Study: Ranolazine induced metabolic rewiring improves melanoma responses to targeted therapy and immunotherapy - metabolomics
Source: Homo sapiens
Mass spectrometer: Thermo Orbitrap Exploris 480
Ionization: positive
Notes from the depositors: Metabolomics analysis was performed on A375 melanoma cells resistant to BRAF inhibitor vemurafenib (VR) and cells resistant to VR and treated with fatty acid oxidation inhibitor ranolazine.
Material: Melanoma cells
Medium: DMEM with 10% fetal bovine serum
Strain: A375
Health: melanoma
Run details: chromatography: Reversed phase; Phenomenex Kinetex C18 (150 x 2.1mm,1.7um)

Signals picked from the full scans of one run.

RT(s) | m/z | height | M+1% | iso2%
233 | 94.546 | 3.8e5 | - | -
233 | 119.029 | 2.2e5 | - | -
233 | 93.504 | 2.0e5 | - | -
233 | 92.522 | 1.8e5 | - | -
233 | 105.043 | 1.0e5 | - | -
233 | 240.161 | 1.0e5 | - | -
233 | 241.607 | 8.5e4 | - | -
233 | 133.033 | 8.3e4 | - | -
233 | 82.519 | 7.9e4 | - | -
233 | 299.110 | 7.7e4 | - | -
233 | 119.957 | 5.7e4 | - | -
233 | 131.930 | 4.1e5 | - | -
233 | 302.914 | 1.8e5 | - | -
233 | 113.518 | 1.7e5 | - | -
233 | 261.888 | 1.4e5 | - | -
233 | 170.961 | 1.4e5 | - | -
233 | 149.953 | 9.3e4 | - | -
233 | 215.983 | 8.8e4 | - | -
233 | 174.953 | 7.8e5 | - | -
233 | 213.983 | 3.3e5 | - | -
233 | 215.980 | 1.3e5 | - | -
233 | 133.927 | 1.1e5 | - | -
234 | 174.957 | 3.3e5 | - | -
234 | 308.858 | 1.4e5 | - | -
234 | 348.070 | 1.1e5 | - | -
234 | 292.885 | 5.7e4 | - | -
234 | 129.524 | 5.0e4 | - | -
234 | 404.227 | 4.8e4 | - | -
234 | 132.004 | 2.7e5 | - | -
234 | 79.018 | 2.5e5 | - | -
234 | 176.952 | 1.1e5 | - | -
234 | 166.004 | 6.4e4 | - | -
234 | 172.153 | 5.7e4 | - | -
234 | 201.976 | 2.1e5 | - | -
234 | 114.017 | 1.5e5 | - | -
234 | 190.979 | 1.1e5 | - | -
234 | 176.954 | 8.8e4 | - | -
234 | 406.241 | 8.6e4 | - | -
234 | 142.976 | 5.6e4 | - | -
234 | 108.962 | 9.9e4 | - | -
234 | 536.166 | 6.4e4 | - | -
234 | 99.034 | 6.1e4 | - | -
234 | 376.176 | 5.3e4 | - | -
234 | 130.050 | 4.6e4 | - | -
235 | 203.971 | 8.9e4 | - | -
235 | 181.995 | 8.7e4 | - | -
235 | 162.076 | 5.8e4 | - | -
235 | 199.975 | 2.1e5 | - | -
235 | 184.003 | 1.8e5 | - | -
235 | 218.984 | 9.1e4 | - | -
235 | 117.523 | 8.4e4 | - | -
235 | 155.003 | 6.7e4 | - | -
235 | 359.149 | 1.7e5 | - | -
235 | 193.989 | 8.1e4 | - | -
235 | 105.016 | 2.3e5 | - | -
235 | 96.011 | 1.9e5 | - | -
236 | 137.037 | 2.7e5 | - | -
236 | 217.105 | 7.3e4 | - | -
236 | 383.204 | 6.7e4 | - | -
236 | 125.530 | 2.3e5 | - | -
236 | 196.994 | 7.7e4 | - | -
236 | 115.039 | 4.5e4 | - | -
236 | 125.964 | 9.5e4 | - | -
236 | 115.527 | 9.4e4 | - | -
236 | 150.988 | 9.0e4 | - | -
236 | 403.248 | 5.7e4 | - | -
237 | 381.131 | 6.1e4 | - | -
237 | 166.004 | 6.1e4 | - | -
237 | 403.215 | 5.8e4 | - | -
237 | 191.001 | 6.7e4 | - | -
237 | 97.969 | 4.4e4 | - | -
237 | 133.927 | 4.4e4 | - | -
237 | 169.002 | 6.7e4 | - | -
237 | 94.547 | 1.5e5 | - | -
237 | 124.978 | 5.6e4 | - | -
237 | 98.016 | 4.5e4 | - | -
237 | 196.030 | 3.8e4 | - | -
238 | 127.972 | 9.9e4 | - | -
238 | 197.154 | 4.4e4 | - | -
238 | 171.101 | 4.2e4 | - | -
238 | 241.180 | 4.1e4 | - | -
238 | 168.999 | 1.1e5 | - | -
238 | 181.122 | 4.8e4 | - | -
238 | 200.766 | 6.6e4 | - | -
238 | 192.976 | 4.6e4 | - | -
238 | 149.988 | 6.3e5 | - | -
238 | 112.520 | 1.9e5 | - | -
238 | 140.951 | 1.8e5 | - | -
238 | 85.076 | 9.5e4 | - | -
238 | 179.064 | 5.3e4 | - | -
239 | 148.019 | 2.1e5 | - | -
239 | 117.024 | 2.1e5 | - | -
239 | 125.536 | 5.5e4 | - | -
239 | 325.921 | 5.2e4 | - | -
239 | 199.029 | 6.9e5 | 9 | -
239 | 171.034 | 1.5e5 | - | -
239 | 247.943 | 1.2e5 | - | -
239 | 193.504 | 9.8e4 | - | -
239 | 204.045 | 6.9e4 | - | -
239 | 175.018 | 6.3e4 | - | -
